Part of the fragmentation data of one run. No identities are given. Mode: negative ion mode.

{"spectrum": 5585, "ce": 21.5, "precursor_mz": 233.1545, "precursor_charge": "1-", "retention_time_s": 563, "m_z": [83.0486,134.0352,147.0082,188.9415,229.2761,233.1541], "RelativeIntensity": [17,9,10,14,10,999]}

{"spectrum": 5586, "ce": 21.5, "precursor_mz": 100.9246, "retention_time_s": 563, "m_z": [99.9244,100.9024,100.9246,100.9322,100.9654], "RelativeIntensity": [372,10,420,999,7]}

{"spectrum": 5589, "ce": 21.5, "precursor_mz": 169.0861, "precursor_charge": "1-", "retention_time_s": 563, "m_z": [71.0488,97.0638,123.0814,125.0959,169.0862], "RelativeIntensity": [88,32,33,999,336]}

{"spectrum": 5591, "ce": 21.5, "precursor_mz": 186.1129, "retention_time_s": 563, "m_z": [99.9243,123.0126,125.0959,127.8882,139.8889,142.0946,142.8974,158.8917,186.1127], "RelativeIntensity": [35,31,735,39,64,36,95,197,999]}

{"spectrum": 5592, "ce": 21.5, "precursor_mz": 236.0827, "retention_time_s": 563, "m_z": [90.0822,91.9300,103.9187,107.9250,145.9294,174.0088,176.0246,178.0402,190.9274,236.0834], "RelativeIntensity": [82,224,329,131,108,260,579,999,206,106]}

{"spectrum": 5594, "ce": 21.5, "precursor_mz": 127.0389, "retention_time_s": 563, "m_z": [73.9562,83.0487,83.9748,109.0307], "RelativeIntensity": [297,999,304,348]}

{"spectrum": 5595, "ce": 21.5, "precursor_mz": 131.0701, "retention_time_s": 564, "m_z": [85.0643,87.0437,99.9244,113.0230,113.9248,131.0699], "RelativeIntensity": [205,430,621,160,999,426]}

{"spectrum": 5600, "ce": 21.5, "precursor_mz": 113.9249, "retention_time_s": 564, "m_z": [68.9943,69.9976,97.9298,113.9249], "RelativeIntensity": [590,504,106,999]}

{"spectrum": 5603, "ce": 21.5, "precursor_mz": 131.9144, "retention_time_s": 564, "m_z": [99.9243,100.9321,115.9194], "RelativeIntensity": [94,80,999]}

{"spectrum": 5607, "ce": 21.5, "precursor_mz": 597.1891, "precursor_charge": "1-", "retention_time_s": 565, "m_z": [71.0426,100.9322,112.9842,115.9195,158.9748,292.3492,312.9266,347.7014,528.7544], "RelativeIntensity": [430,230,132,414,999,78,72,92,85]}

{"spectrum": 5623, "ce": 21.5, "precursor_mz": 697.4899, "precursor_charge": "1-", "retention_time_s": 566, "m_z": [215.1282,255.2338,271.1549,428.4590,459.2617,487.1317,499.3656,527.3983,615.1760,697.4901], "RelativeIntensity": [54,38,34,35,85,29,57,81,34,999]}

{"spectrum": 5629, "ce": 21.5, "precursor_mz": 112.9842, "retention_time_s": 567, "m_z": [68.9942,112.9842], "RelativeIntensity": [999,96]}

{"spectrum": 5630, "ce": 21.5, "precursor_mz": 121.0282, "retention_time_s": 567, "m_z": [52.4025,53.4124,57.8539,70.8116,94.0285,107.4921,121.0282], "RelativeIntensity": [19,17,18,121,26,21,999]}

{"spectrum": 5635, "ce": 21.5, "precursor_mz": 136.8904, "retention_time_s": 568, "m_z": [63.8912,65.8870,93.0333,136.8906], "RelativeIntensity": [25,27,172,999]}

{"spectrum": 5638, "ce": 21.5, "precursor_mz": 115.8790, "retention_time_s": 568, "m_z": [70.6642,99.9244,115.8792], "RelativeIntensity": [137,999,50]}

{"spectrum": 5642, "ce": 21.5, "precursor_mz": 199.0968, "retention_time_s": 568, "m_z": [96.9244,99.9243,110.9416,137.0966,155.1066,156.8939,166.8900,199.0969], "RelativeIntensity": [322,280,194,160,858,540,340,999]}

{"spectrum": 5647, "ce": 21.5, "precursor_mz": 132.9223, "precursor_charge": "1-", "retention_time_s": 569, "m_z": [100.9321,115.9194,116.9196,132.9222], "RelativeIntensity": [68,999,51,192]}

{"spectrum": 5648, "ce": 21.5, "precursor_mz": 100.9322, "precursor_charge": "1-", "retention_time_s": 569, "m_z": [99.9244,100.8997,100.9246,100.9322,100.9668], "RelativeIntensity": [338,6,383,999,5]}

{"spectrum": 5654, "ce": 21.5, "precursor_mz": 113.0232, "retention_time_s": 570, "m_z": [68.9943], "RelativeIntensity": [999]}

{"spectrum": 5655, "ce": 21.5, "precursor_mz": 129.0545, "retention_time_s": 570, "m_z": [74.9770,85.0280,99.9243,129.0536], "RelativeIntensity": [311,844,999,579]}

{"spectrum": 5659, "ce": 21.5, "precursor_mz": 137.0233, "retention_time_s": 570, "m_z": [93.0329,137.0234], "RelativeIntensity": [742,999]}

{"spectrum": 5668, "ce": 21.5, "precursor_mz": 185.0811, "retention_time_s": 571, "m_z": [53.0006,71.0091,123.0805,125.0957,140.8986,141.0909,156.8938,185.0807], "RelativeIntensity": [68,362,157,192,499,799,999,615]}

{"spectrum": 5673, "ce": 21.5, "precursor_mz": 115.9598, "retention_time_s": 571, "m_z": [70.9244,99.9243,115.9596], "RelativeIntensity": [70,999,52]}

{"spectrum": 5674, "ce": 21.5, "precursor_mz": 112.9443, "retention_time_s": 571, "m_z": [68.9943], "RelativeIntensity": [999]}

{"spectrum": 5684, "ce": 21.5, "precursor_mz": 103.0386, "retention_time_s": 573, "m_z": [57.0331,59.0488,99.9248,100.9245,103.0389], "RelativeIntensity": [999,229,125,703,434]}

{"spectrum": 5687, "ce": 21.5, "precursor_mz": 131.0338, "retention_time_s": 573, "m_z": [59.0124,85.0642,87.0439,99.9245,113.9249,131.0339], "RelativeIntensity": [53,99,351,362,999,216]}

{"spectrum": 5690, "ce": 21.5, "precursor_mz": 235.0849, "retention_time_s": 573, "m_z": [70.0608,90.9321,102.9322,145.0157,146.9591,202.9395], "RelativeIntensity": [999,287,83,351,219,135]}

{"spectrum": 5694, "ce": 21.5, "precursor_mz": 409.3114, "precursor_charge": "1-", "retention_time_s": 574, "m_z": [70.9020,409.3113], "RelativeIntensity": [6,999]}

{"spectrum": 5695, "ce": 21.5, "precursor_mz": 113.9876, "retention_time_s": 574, "m_z": [68.9943,69.9976,97.9299,113.9875], "RelativeIntensity": [999,918,258,148]}

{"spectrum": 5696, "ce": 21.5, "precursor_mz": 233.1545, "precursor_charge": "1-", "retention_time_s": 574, "m_z": [83.0489,158.1692,188.9424,228.9896,233.1542], "RelativeIntensity": [15,8,15,10,999]}

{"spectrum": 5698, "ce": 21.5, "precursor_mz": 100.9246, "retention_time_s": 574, "m_z": [70.8803,100.9246], "RelativeIntensity": [60,999]}

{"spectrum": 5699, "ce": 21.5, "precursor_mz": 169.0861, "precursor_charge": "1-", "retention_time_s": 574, "m_z": [71.0486,97.0645,125.0594,125.0959,169.0862], "RelativeIntensity": [51,63,45,999,383]}

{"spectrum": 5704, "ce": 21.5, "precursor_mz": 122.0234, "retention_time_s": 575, "m_z": [62.9979,94.0282,122.0237], "RelativeIntensity": [68,358,999]}

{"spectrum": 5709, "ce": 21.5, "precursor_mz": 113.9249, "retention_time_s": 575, "m_z": [57.0329,59.0488,68.9942,69.9976,97.9299,113.9249], "RelativeIntensity": [21,17,499,460,134,999]}

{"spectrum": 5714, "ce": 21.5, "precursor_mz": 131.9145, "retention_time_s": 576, "m_z": [68.9823,99.9243,100.9323,115.9194], "RelativeIntensity": [234,91,69,999]}

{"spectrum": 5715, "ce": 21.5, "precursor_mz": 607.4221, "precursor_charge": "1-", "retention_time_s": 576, "m_z": [50.6001,62.4788,67.7702,70.3246,80.8110,103.4941,130.9464,145.2439,430.7282,568.8284], "RelativeIntensity": [138,165,139,999,159,165,143,168,194,181]}

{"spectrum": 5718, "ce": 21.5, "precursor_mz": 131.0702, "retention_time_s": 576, "m_z": [85.0644,87.0435,98.9376,99.9244,113.9249,131.0700], "RelativeIntensity": [196,384,76,664,999,317]}

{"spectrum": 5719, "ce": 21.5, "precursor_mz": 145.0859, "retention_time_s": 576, "m_z": [99.9244,100.9322,101.9325,115.9194,116.9195,116.9273], "RelativeIntensity": [55,385,42,999,103,36]}

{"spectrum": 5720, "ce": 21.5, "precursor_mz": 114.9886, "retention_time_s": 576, "m_z": [68.9943,97.9299,99.9243], "RelativeIntensity": [185,111,999]}

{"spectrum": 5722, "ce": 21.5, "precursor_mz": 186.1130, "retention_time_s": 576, "m_z": [67.9887,125.0959,139.8878,142.8971,158.8921,186.1128], "RelativeIntensity": [26,548,45,112,185,999]}

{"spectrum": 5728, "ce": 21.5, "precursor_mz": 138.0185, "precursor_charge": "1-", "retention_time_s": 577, "m_z": [96.9578,108.0202,138.0185], "RelativeIntensity": [37,54,999]}

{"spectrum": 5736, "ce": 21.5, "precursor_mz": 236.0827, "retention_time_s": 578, "m_z": [58.0252,70.0589,70.0631,91.9300,103.9188,145.9297,174.0087,176.0241,178.0400,236.0842], "RelativeIntensity": [113,322,898,343,433,126,239,666,999,208]}

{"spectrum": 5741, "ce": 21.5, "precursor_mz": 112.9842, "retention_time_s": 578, "m_z": [68.9942,112.9843], "RelativeIntensity": [999,98]}

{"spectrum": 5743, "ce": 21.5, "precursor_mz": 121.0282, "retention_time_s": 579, "m_z": [59.6177,64.4541,70.5300,70.5342,94.0283,121.0282], "RelativeIntensity": [18,20,30,101,47,999]}

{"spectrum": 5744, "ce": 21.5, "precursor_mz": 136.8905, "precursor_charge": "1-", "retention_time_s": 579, "m_z": [69.8788,93.0334,136.8905], "RelativeIntensity": [244,126,999]}

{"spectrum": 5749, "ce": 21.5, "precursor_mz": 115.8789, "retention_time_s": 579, "m_z": [70.4534,99.9244], "RelativeIntensity": [134,999]}

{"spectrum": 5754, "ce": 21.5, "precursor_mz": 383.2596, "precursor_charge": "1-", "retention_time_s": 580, "m_z": [333.7153,383.2595], "RelativeIntensity": [28,999]}

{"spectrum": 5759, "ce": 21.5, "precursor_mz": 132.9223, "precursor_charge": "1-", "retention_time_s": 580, "m_z": [100.9321,115.9194,116.9197,132.9222], "RelativeIntensity": [73,999,45,194]}

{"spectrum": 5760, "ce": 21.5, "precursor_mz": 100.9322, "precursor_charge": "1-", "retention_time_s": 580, "m_z": [99.9244,100.9027,100.9246,100.9322,100.9639], "RelativeIntensity": [309,6,335,999,7]}

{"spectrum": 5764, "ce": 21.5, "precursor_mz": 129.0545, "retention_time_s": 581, "m_z": [51.0388,53.0577,55.0328,57.9084,67.9636,84.9834,85.0281,99.9240,129.0542], "RelativeIntensity": [242,253,237,281,313,338,653,999,433]}

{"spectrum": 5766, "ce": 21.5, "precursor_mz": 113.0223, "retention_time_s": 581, "m_z": [68.9943], "RelativeIntensity": [999]}

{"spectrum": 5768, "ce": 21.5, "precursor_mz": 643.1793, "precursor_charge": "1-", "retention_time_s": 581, "m_z": [69.9244,100.9318,106.9736,112.9841,115.9193,158.9745,161.9246,217.1567,360.7267,409.7610], "RelativeIntensity": [624,121,56,221,456,999,60,60,53,53]}

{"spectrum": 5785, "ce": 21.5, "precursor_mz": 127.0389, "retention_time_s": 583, "m_z": [56.4388,70.6580,70.6613,71.3451,76.3196,80.1642,83.0487,97.2664,123.3237,127.0382], "RelativeIntensity": [125,235,999,124,139,127,380,142,129,178]}

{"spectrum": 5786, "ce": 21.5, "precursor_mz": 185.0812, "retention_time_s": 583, "m_z": [51.0054,89.0483,99.9243,123.0798,125.0960,140.8891,140.8987,141.0909,156.8939,185.0813], "RelativeIntensity": [59,62,85,120,176,84,532,721,999,582]}

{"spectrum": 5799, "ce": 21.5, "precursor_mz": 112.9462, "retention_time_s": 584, "m_z": [68.9943], "RelativeIntensity": [999]}

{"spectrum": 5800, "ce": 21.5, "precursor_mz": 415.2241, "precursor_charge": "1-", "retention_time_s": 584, "m_z": [55.1045,58.6628,66.5655,97.2655,117.5219,120.4312,128.9541,219.2955,219.3143], "RelativeIntensity": [281,338,292,999,295,309,300,354,520]}

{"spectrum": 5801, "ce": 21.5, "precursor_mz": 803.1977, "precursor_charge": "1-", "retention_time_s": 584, "m_z": [79.9319,90.9645,91.0207,130.8518,165.0399,223.0279,234.1429,239.0594,315.6605], "RelativeIntensity": [31,32,265,38,999,596,33,666,38]}

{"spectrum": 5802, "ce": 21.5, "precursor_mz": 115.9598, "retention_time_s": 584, "m_z": [99.9244,115.9606], "RelativeIntensity": [999,58]}

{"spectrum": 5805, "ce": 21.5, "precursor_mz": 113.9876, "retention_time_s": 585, "m_z": [68.9942,69.9976,97.9299,113.9878], "RelativeIntensity": [999,836,258,178]}

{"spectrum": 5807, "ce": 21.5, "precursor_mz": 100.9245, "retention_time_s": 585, "m_z": [83.9292,100.9246], "RelativeIntensity": [17,999]}

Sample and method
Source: Solanum lycopersicum
MS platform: Thermo Q Exactive Plus Orbitrap
This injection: treatment: hypoxia (48 h waterlogging); strain: Moneymaker; extract: isopropanol/chloroform/methanol lipid extraction; method: C30 reversed phase, negative mode; material: roots; chromatography: Reversed phase; Thermo Accucore C30 (150 x 2.1mm,2.6um)
Title: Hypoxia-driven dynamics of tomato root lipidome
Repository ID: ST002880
